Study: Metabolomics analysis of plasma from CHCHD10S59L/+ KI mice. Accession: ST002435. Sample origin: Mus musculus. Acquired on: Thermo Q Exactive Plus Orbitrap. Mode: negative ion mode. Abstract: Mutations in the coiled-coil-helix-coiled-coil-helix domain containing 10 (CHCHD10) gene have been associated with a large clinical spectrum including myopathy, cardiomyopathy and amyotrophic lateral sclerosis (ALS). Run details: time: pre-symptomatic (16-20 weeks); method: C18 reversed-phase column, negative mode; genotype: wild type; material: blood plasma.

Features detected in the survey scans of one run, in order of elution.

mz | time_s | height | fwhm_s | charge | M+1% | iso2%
455.863 | 41 | 3.1e5 | 2 | - | - | -
328.902 | 41 | 2.3e5 | 4 | - | - | -
796.798 | 41 | 2.2e5 | 2 | - | - | -
760.759 | 41 | 2.1e5 | 4 | 1 | 40 | -
718.854 | 41 | 1.8e5 | 1 | - | - | -
692.774 | 41 | 1.7e5 | 2 | - | - | -
260.916 | 41 | 1.4e5 | 4 | - | - | -
646.846 | 41 | 1.4e5 | 1 | - | - | -
358.848 | 41 | 1.4e5 | 2 | - | - | -
750.803 | 41 | 6.6e5 | 3 | 1 | 22 | 28
582.879 | 41 | 5.5e5 | 2 | 1 | 20 | -
734.829 | 41 | 3.2e5 | 2 | - | - | -
650.867 | 41 | 3.0e5 | 2 | - | - | -
812.771 | 41 | 2.6e5 | 2 | - | - | -
381.862 | 41 | 1.9e5 | 3 | - | - | -
471.837 | 41 | 1.7e5 | 3 | - | - | -
403.849 | 41 | 1.6e5 | 8 | - | - | -
802.816 | 41 | 1.6e5 | 1 | - | - | -
523.851 | 41 | 1.5e5 | 2 | - | - | -
297.901 | 41 | 1.4e5 | 2 | - | - | -
682.816 | 41 | 9.3e5 | 4 | 1 | 17 | 30
548.839 | 41 | 3.5e5 | 4 | - | - | -
818.791 | 41 | 3.5e5 | 2 | 1 | 34 | -
311.929 | 41 | 2.9e5 | 3 | - | - | -
740.848 | 41 | 1.4e5 | 5 | - | - | -
766.778 | 42 | 7.1e5 | 4 | - | - | -
666.842 | 42 | 6.1e5 | 3 | 1 | 24 | 24
396.887 | 42 | 5.9e5 | 4 | - | - | -
244.938 | 42 | 2.4e5 | 5 | - | - | -
588.899 | 42 | 1.9e5 | 2 | - | - | -
398.886 | 42 | 1.4e5 | 3 | - | - | -
604.873 | 42 | 8.4e5 | 6 | 1 | 13 | -
714.765 | 42 | 6.8e5 | 4 | 1 | 21 | -
850.739 | 42 | 4.5e5 | 4 | 1 | 29 | -
834.766 | 42 | 4.1e5 | 3 | 1 | 29 | -
520.911 | 42 | 4.0e5 | 6 | - | - | -
700.789 | 42 | 3.4e5 | 4 | 1 | 36 | -
672.860 | 42 | 3.2e5 | 7 | - | - | -
385.939 | 42 | 1.9e5 | 6 | - | - | -
837.772 | 42 | 1.7e5 | 2 | 1 | 60 | -
395.891 | 42 | 3.5e5 | 4 | - | - | -
480.852 | 42 | 3.0e5 | 4 | - | - | -
785.760 | 42 | 2.3e5 | 4 | - | - | -
777.773 | 42 | 2.1e5 | 1 | 1 | 64 | -
868.711 | 42 | 1.9e5 | 3 | - | - | -
853.747 | 42 | 1.8e5 | 4 | - | - | -
725.760 | 42 | 1.3e5 | 2 | - | - | -
632.801 | 42 | 3.3e5 | 4 | - | - | -
768.775 | 42 | 2.4e5 | 3 | - | - | -
769.784 | 42 | 2.3e5 | 3 | - | - | -
819.755 | 42 | 2.1e5 | 3 | 1 | 54 | -
854.747 | 42 | 1.8e5 | 3 | - | - | -
113.016 | 42 | 1.7e5 | 2 | - | - | -
344.878 | 42 | 1.6e5 | 4 | - | - | -
803.780 | 42 | 1.4e5 | 3 | 2 | 88 | -
709.786 | 42 | 1.3e5 | 1 | - | - | -
782.752 | 43 | 6.1e5 | 3 | 1 | 21 | 34
342.879 | 43 | 5.7e5 | 4 | - | - | -
756.822 | 43 | 5.0e5 | 5 | - | - | -
798.726 | 43 | 4.2e5 | 3 | 1 | 16 | 37
730.739 | 43 | 3.6e5 | 4 | - | - | -
793.747 | 43 | 2.2e5 | 3 | - | - | -
767.779 | 43 | 2.0e5 | 3 | - | - | -
811.767 | 43 | 2.0e5 | 3 | - | - | -
537.888 | 43 | 1.9e5 | 6 | - | - | -
743.780 | 43 | 1.8e5 | 4 | - | - | -
580.788 | 43 | 1.7e5 | 4 | - | - | -
510.801 | 43 | 1.6e5 | 4 | - | - | -
479.856 | 43 | 1.5e5 | 4 | - | - | -
494.828 | 43 | 6.7e5 | 4 | - | - | -
578.790 | 43 | 4.5e5 | 3 | - | - | -
828.744 | 43 | 2.1e5 | 4 | - | - | -
496.826 | 43 | 1.9e5 | 4 | - | - | -
759.756 | 43 | 1.9e5 | 3 | - | - | -
699.793 | 43 | 1.8e5 | 3 | - | - | -
735.793 | 43 | 1.3e5 | 4 | - | - | -
646.777 | 43 | 6.7e5 | 3 | 1 | 16 | 40
866.713 | 43 | 3.3e5 | 3 | 1 | 32 | -
564.813 | 43 | 2.9e5 | 4 | - | - | -
716.763 | 43 | 2.5e5 | 4 | 1 | 56 | -
852.738 | 43 | 2.4e5 | 4 | - | - | -
631.805 | 43 | 2.1e5 | 2 | - | - | -
814.700 | 43 | 1.7e5 | 3 | - | - | -
836.729 | 43 | 1.6e5 | 3 | - | - | -
842.784 | 43 | 1.6e5 | 6 | - | - | -
751.767 | 43 | 1.4e5 | 4 | - | - | -
816.698 | 43 | 1.2e5 | 2 | - | - | -
426.841 | 44 | 3.8e5 | 4 | - | - | -
801.735 | 44 | 2.3e5 | 2 | 1 | 71 | -
662.752 | 44 | 2.2e5 | 3 | - | - | -
786.759 | 44 | 1.7e5 | 2 | 1 | 57 | -
827.742 | 44 | 1.7e5 | 4 | - | - | -
732.737 | 44 | 1.6e5 | 4 | - | - | -
794.747 | 44 | 1.3e5 | 3 | - | - | -
547.844 | 44 | 2.1e5 | 4 | - | - | -
844.716 | 44 | 1.9e5 | 3 | - | - | -
869.721 | 44 | 1.7e5 | 3 | - | - | -
563.817 | 44 | 1.5e5 | 3 | - | - | -
843.715 | 44 | 1.3e5 | 3 | - | - | -
712.795 | 44 | 3.4e5 | 4 | - | - | -
